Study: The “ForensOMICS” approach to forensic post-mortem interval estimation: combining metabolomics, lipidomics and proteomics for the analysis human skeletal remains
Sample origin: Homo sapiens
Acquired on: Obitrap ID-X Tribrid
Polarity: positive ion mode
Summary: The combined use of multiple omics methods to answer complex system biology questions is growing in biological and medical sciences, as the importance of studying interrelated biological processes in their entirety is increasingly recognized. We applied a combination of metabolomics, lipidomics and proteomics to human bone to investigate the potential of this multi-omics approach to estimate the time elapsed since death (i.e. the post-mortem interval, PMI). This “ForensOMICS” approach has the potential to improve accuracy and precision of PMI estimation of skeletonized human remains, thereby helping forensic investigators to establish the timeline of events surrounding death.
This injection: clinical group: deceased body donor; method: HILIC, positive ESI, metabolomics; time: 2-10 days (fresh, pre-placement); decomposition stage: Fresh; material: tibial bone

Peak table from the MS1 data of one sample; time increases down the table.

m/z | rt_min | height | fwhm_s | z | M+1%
492.8833 | 9.93 | 4.2e4 | 8 | - | -
599.3790 | 9.93 | 4.0e4 | 4 | - | -
190.7941 | 9.93 | 4.0e4 | 6 | 3 | 42
646.4677 | 9.93 | 3.9e4 | 4 | - | -
567.0259 | 9.93 | 3.6e4 | 4 | 3 | 121
572.4314 | 9.93 | 3.5e4 | 10 | - | -
256.1509 | 9.93 | 3.4e4 | 8 | - | -
299.1707 | 9.93 | 3.2e4 | 6 | - | -
168.0740 | 9.96 | 7.9e4 | 3 | - | -
667.9792 | 9.96 | 6.4e4 | 26 | 2 | 63
398.2031 | 9.96 | 6.1e4 | 6 | 1 | 26
756.0309 | 9.96 | 4.8e4 | 6 | - | -
287.2185 | 9.97 | 4.1e4 | 6 | - | -
324.9460 | 9.99 | 4.2e4 | 5 | - | -
253.1266 | 10.00 | 3.8e4 | 4 | - | -
129.0655 | 10.01 | 8.8e4 | 5 | - | -
357.1765 | 10.02 | 4.0e4 | 5 | - | -
130.1586 | 10.04 | 2.8e5 | 2 | - | -
549.4148 | 10.04 | 1.3e5 | 52 | 1 | 26
748.0336 | 10.04 | 1.2e5 | 7 | - | -
623.4512 | 10.04 | 9.6e4 | 6 | - | -
372.1876 | 10.04 | 8.2e4 | 4 | 1 | 24
505.3890 | 10.04 | 7.5e4 | 60 | - | -
527.9032 | 10.04 | 6.4e4 | 6 | 2 | 69
665.4178 | 10.04 | 5.2e4 | 17 | - | -
643.4048 | 10.04 | 4.3e4 | 10 | 2 | 77
548.3921 | 10.04 | 4.3e4 | 4 | - | -
513.8882 | 10.04 | 4.2e4 | 3 | - | -
509.2710 | 10.04 | 4.2e4 | 4 | - | -
799.5554 | 10.04 | 4.1e4 | 3 | 2 | 122
797.9975 | 10.04 | 3.4e4 | 4 | - | -
609.3867 | 10.04 | 3.1e4 | 5 | - | -
413.2141 | 10.05 | 4.1e4 | 3 | - | -
301.1500 | 10.07 | 7.2e4 | 4 | - | -
176.0290 | 10.11 | 4.2e4 | 9 | - | -
132.0652 | 10.12 | 2.5e5 | 7 | 1 | 5
173.4598 | 10.12 | 9.4e4 | 2 | - | -
483.3763 | 10.14 | 3.3e4 | 6 | - | -
255.2174 | 10.14 | 1.5e5 | 3 | 1 | 12
773.3846 | 10.14 | 3.3e4 | 4 | - | -
244.1286 | 10.15 | 5.3e4 | 7 | - | -
230.1971 | 10.15 | 3.3e4 | 4 | - | -
189.1341 | 10.19 | 9.8e4 | 5 | - | -
414.1980 | 10.19 | 3.6e4 | 5 | - | -
121.9658 | 10.21 | 5.6e4 | 39 | - | -
173.0916 | 10.24 | 7.0e4 | 4 | - | -
229.1177 | 10.25 | 1.7e5 | 5 | 1 | 10
130.1586 | 10.26 | 2.4e5 | 2 | - | -
534.0513 | 10.26 | 4.0e4 | 6 | - | -
228.1814 | 10.29 | 1.3e5 | 5 | - | -
303.8831 | 10.31 | 1.2e5 | 2 | - | -
306.8925 | 10.31 | 7.6e4 | 3 | - | -
494.8108 | 10.31 | 7.3e4 | 3 | - | -
521.7711 | 10.31 | 3.2e4 | 4 | - | -
184.9852 | 10.32 | 1.6e5 | 3 | - | -
139.9876 | 10.32 | 9.8e4 | 3 | - | -
140.9954 | 10.32 | 6.0e4 | 3 | - | -
161.9692 | 10.32 | 5.8e4 | 3 | - | -
186.9806 | 10.32 | 5.7e4 | 3 | - | -
143.9587 | 10.32 | 5.3e4 | 3 | - | -
141.9830 | 10.32 | 4.5e4 | 3 | - | -
322.1479 | 10.33 | 1.0e5 | 3 | - | -
286.1391 | 10.33 | 6.2e4 | 7 | - | -
689.9919 | 10.33 | 6.1e4 | 18 | 1 | 21
770.5483 | 10.33 | 5.4e4 | 6 | - | -
579.9267 | 10.33 | 5.3e4 | 10 | - | -
383.1926 | 10.33 | 5.3e4 | 5 | - | -
240.1800 | 10.33 | 5.3e4 | 5 | - | -
687.4308 | 10.33 | 5.2e4 | 3 | - | -
709.4437 | 10.33 | 4.6e4 | 7 | - | -
563.0673 | 10.33 | 4.5e4 | 8 | 3 | 99
792.5611 | 10.33 | 4.4e4 | 4 | - | -
508.6591 | 10.33 | 4.0e4 | 6 | - | -
184.1222 | 10.33 | 4.0e4 | 2 | - | -
594.4439 | 10.33 | 4.0e4 | 13 | - | -
548.3626 | 10.33 | 3.3e4 | 5 | - | -
164.0290 | 10.34 | 6.5e4 | 5 | - | -
756.0309 | 10.36 | 4.5e4 | 17 | - | -
191.4660 | 10.37 | 3.7e4 | 6 | 3 | 50
118.0862 | 10.38 | 2.2e5 | 3 | - | -
552.3507 | 10.42 | 3.4e4 | 20 | - | -
285.1550 | 10.44 | 4.3e4 | 5 | - | -
156.1492 | 10.46 | 1.8e5 | 4 | - | -
303.8829 | 10.49 | 7.6e4 | 4 | - | -
494.8108 | 10.49 | 4.9e4 | 10 | - | -
198.0426 | 10.51 | 8.4e4 | 5 | - | -
220.0245 | 10.51 | 4.7e4 | 4 | - | -
242.0064 | 10.51 | 3.8e4 | 4 | - | -
130.1587 | 10.53 | 2.7e5 | 8 | - | -
356.1922 | 10.53 | 4.0e4 | 5 | - | -
173.4602 | 10.54 | 4.7e4 | 3 | - | -
365.1054 | 10.56 | 3.2e4 | 3 | - | -
501.2449 | 10.59 | 5.4e4 | 5 | 1 | 30
283.1875 | 10.64 | 5.0e4 | 6 | - | -
258.1095 | 10.66 | 4.3e4 | 4 | - | -
125.9859 | 10.68 | 1.9e5 | 27 | - | -
210.0167 | 10.70 | 3.5e4 | 7 | - | -
166.0529 | 10.71 | 7.2e4 | 7 | - | -
130.0496 | 10.71 | 3.6e4 | 5 | - | -
191.0399 | 10.71 | 3.6e4 | 5 | - | -
